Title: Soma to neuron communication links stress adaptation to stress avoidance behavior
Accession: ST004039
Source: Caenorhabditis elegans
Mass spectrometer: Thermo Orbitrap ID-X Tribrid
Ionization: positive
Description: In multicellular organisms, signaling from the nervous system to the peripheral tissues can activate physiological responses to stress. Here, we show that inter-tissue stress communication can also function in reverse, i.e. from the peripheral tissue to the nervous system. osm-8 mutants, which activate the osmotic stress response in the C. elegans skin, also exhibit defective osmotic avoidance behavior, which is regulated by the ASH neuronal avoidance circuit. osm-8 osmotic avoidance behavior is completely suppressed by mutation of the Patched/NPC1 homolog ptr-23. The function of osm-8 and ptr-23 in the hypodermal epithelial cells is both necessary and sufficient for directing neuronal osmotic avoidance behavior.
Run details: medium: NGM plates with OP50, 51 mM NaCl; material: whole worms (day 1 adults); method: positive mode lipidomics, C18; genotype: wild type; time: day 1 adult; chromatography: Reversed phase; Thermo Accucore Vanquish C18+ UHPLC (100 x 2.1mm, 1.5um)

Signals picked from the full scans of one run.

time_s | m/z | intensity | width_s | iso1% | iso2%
629 | 790.5741 | 1.7e5 | 9 | - | -
630 | 421.4405 | 5.9e5 | 8 | 33 | -
630 | 439.4511 | 3.6e5 | 9 | 36 | -
632 | 768.5542 | 1.2e6 | 9 | 45 | -
632 | 1446.0529 | 3.1e5 | 8 | 85 | 55
632 | 805.5721 | 1.6e5 | 11 | - | -
633 | 441.4303 | 2.1e6 | 9 | 30 | 5
633 | 828.6224 | 1.4e6 | 17 | - | -
633 | 830.6279 | 2.5e5 | 17 | - | -
633 | 770.4832 | 1.7e5 | 6 | - | -
633 | 423.4199 | 1.5e5 | 8 | - | -
635 | 790.5382 | 9.7e5 | 11 | 50 | -
635 | 857.6752 | 2.9e5 | 11 | 59 | -
635 | 871.6893 | 1.6e5 | 12 | - | -
636 | 1464.1008 | 5.6e5 | 11 | 104 | 50
636 | 770.5093 | 3.8e5 | 12 | 54 | -
636 | 782.0606 | 3.2e5 | 11 | - | -
636 | 770.6423 | 2.7e5 | 8 | - | -
636 | 732.5192 | 1.9e5 | 9 | - | -
636 | 807.0713 | 1.8e5 | 9 | - | -
638 | 816.5518 | 5.6e5 | 15 | 60 | -
638 | 1470.1929 | 2.2e5 | 9 | 73 | -
638 | 853.6247 | 2.2e5 | 18 | - | -
639 | 737.6408 | 6.2e5 | 9 | - | -
639 | 690.5074 | 5.6e5 | 9 | 54 | -
639 | 760.6279 | 3.6e5 | 11 | 51 | -
641 | 829.6254 | 8.6e5 | 15 | - | -
641 | 1484.0700 | 4.6e5 | 9 | 84 | -
641 | 790.6071 | 4.6e5 | 18 | 50 | -
641 | 388.2695 | 1.5e5 | 21 | - | -
642 | 852.6221 | 3.6e5 | 23 | - | -
644 | 756.5546 | 7.6e5 | 11 | 45 | -
644 | 654.5095 | 6.9e5 | 9 | - | -
644 | 346.2225 | 2.8e5 | 23 | 25 | -
644 | 406.2437 | 2.7e5 | 23 | - | -
644 | 736.4889 | 2.5e5 | 6 | 33 | -
644 | 364.2331 | 2.3e5 | 21 | - | -
644 | 739.5983 | 2.2e5 | 9 | - | -
644 | 390.2488 | 2.1e5 | 24 | - | -
644 | 306.1912 | 1.8e5 | 27 | - | -
